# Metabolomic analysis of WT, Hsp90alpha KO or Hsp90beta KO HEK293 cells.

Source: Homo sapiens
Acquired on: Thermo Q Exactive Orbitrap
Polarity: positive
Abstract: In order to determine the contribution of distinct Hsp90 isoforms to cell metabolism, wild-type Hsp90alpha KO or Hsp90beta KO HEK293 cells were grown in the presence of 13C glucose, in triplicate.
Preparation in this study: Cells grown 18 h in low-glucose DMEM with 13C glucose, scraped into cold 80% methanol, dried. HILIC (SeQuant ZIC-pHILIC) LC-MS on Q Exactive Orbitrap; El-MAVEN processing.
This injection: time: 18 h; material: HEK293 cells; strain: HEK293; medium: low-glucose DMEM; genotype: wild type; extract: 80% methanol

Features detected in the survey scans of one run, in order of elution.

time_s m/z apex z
601 195.097 5.9e4 -
601 193.064 5.1e4 -
601 230.027 4.9e4 -
601 392.287 4.4e4 -
601 186.034 3.4e4 -
603 84.044 3.1e5 -
603 360.055 2.2e5 -
603 594.090 1.6e5 -
603 507.053 1.3e5 -
603 577.157 1.2e5 -
603 462.181 1.0e5 -
603 151.054 8.8e4 -
603 237.037 8.7e4 -
603 606.105 7.1e4 -
603 164.143 6.0e4 -
603 420.014 5.8e4 -
603 572.135 5.2e4 -
603 142.086 5.2e4 -
603 207.097 5.0e4 -
603 173.128 4.7e4 -
603 220.118 3.7e4 -
603 246.181 3.6e4 -
604 757.081 1.8e5 -
604 827.186 1.6e5 -
604 697.150 1.1e5 -
604 702.172 1.1e5 -
604 264.107 9.7e4 -
604 140.002 9.2e4 -
604 774.078 8.9e4 -
604 615.133 7.5e4 -
604 740.148 6.9e4 -
604 795.057 6.4e4 -
604 146.081 6.4e4 -
604 759.078 6.3e4 -
604 191.164 5.5e4 -
604 155.081 5.4e4 -
604 139.086 5.0e4 -
604 217.107 4.3e4 -
604 149.023 4.2e4 -
604 169.133 3.8e4 -
604 400.028 3.4e4 -
605 126.016 3.5e5 -
605 735.100 2.7e5 -
605 495.109 2.2e5 -
605 860.113 1.4e5 -
605 507.121 1.1e5 -
605 620.123 1.0e5 -
605 152.071 7.5e4 -
605 302.145 6.5e4 -
605 193.143 6.4e4 -
605 737.096 6.3e4 -
605 151.087 5.8e4 -
605 837.222 4.7e4 -
605 259.190 4.3e4 -
605 199.180 3.7e4 -
606 170.096 8.4e4 -
606 128.107 8.2e4 -
606 745.137 7.6e4 -
606 506.125 6.4e4 -
606 525.043 5.7e4 -
606 137.046 5.7e4 -
607 306.085 1.5e5 -
607 864.235 1.2e5 -
607 739.220 9.9e4 -
607 133.105 8.5e4 -
607 165.113 8.4e4 -
607 168.123 6.3e4 -
607 202.122 6.1e4 -
607 331.002 5.6e4 -
608 117.066 3.4e5 -
608 593.152 1.9e5 -
608 115.087 1.7e5 -
608 145.044 1.5e5 -
608 172.097 1.0e5 -
608 393.077 9.7e4 -
608 247.128 9.4e4 -
608 190.107 9.4e4 -
608 419.087 9.1e4 -
608 114.055 8.9e4 -
608 115.095 8.6e4 -
608 468.138 5.2e4 -
610 108.011 2.3e5 -
610 103.086 1.9e5 -
610 164.784 1.7e5 -
610 144.695 1.7e5 -
610 147.096 1.2e5 -
610 222.107 1.1e5 -
610 117.519 8.3e4 -
610 378.046 6.8e4 -
610 288.074 5.2e4 -
611 518.092 2.7e5 -
611 152.164 2.6e5 -
611 142.238 2.6e5 -
611 751.094 2.6e5 -
611 173.883 2.5e5 -
611 112.427 2.0e5 -
611 397.105 1.9e5 -
611 116.107 1.9e5 -
611 628.075 1.8e5 -
611 270.127 1.7e5 -
